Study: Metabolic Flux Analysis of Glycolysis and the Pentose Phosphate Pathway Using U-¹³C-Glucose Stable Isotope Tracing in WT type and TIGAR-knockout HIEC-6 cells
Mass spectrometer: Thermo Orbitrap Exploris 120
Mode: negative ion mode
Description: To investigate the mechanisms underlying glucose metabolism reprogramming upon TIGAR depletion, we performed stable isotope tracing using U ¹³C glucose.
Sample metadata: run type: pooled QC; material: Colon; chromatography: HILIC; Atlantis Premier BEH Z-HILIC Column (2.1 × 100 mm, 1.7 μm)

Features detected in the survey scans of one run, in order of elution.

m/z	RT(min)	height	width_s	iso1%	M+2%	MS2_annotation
473.2822	0.35	2.7e7	2	31	5	C28H42O4P-
489.2767	0.35	8.7e5	2	30	6
433.1401	0.35	5.7e5	2	24	-
567.2852	0.35	5.3e5	2	51	-
573.2071	0.35	4.2e5	2	31	-
555.2852	0.35	3.8e5	2	38	-
443.2467	0.35	1.9e5	2	-	-
485.2822	0.35	5.8e7	3	34	6
429.1946	0.35	7.5e6	2	29	6
860.5335	0.35	4.1e6	2	52	16
865.5012	0.35	3.5e6	3	57	-
457.2259	0.35	3.5e6	2	32	14
455.1909	0.35	2.0e6	2	33	-
819.5167	0.35	1.5e6	3	43	23	PG 40:7, C46H77O10P [M-H]-
848.5336	0.35	1.3e6	2	63	15
483.2224	0.35	1.2e6	2	34	18
841.5007	0.35	8.4e5	2	45	-	PG 42:10, C48H75O10P [M-H]-
839.4863	0.35	6.0e5	2	60	-	PG 42:11, C48H73O10P [M-H]-
843.5155	0.35	5.1e5	3	54	-
585.2074	0.35	4.8e5	2	42	-
817.5018	0.35	4.7e5	3	55	-
427.2002	0.35	4.5e5	2	-	-
454.1948	0.35	4.4e5	2	-	-
482.2264	0.35	3.6e5	2	-	-
507.2874	0.35	3.0e5	3	-	-
874.4444	0.35	2.6e5	2	-	-
410.2215	0.35	2.4e5	2	-	-
793.5014	0.35	2.2e5	2	-	-
470.2576	0.35	2.1e5	2	-	-
791.4861	0.35	2.1e5	3	-	-
413.1963	0.36	3.1e5	3	-	-
641.5717	0.36	2.4e5	2	-	-
570.2596	0.36	2.3e5	3	56	-
404.1499	0.36	2.3e5	3	-	-
475.2626	0.36	1.9e5	2	-	-
667.5317	0.36	1.9e5	2	-	-
658.5157	0.37	1.5e6	2	47	-
656.5003	0.37	5.6e5	2	-	-
697.4674	0.37	4.4e5	2	-	-
613.5407	0.37	4.3e5	2	-	-
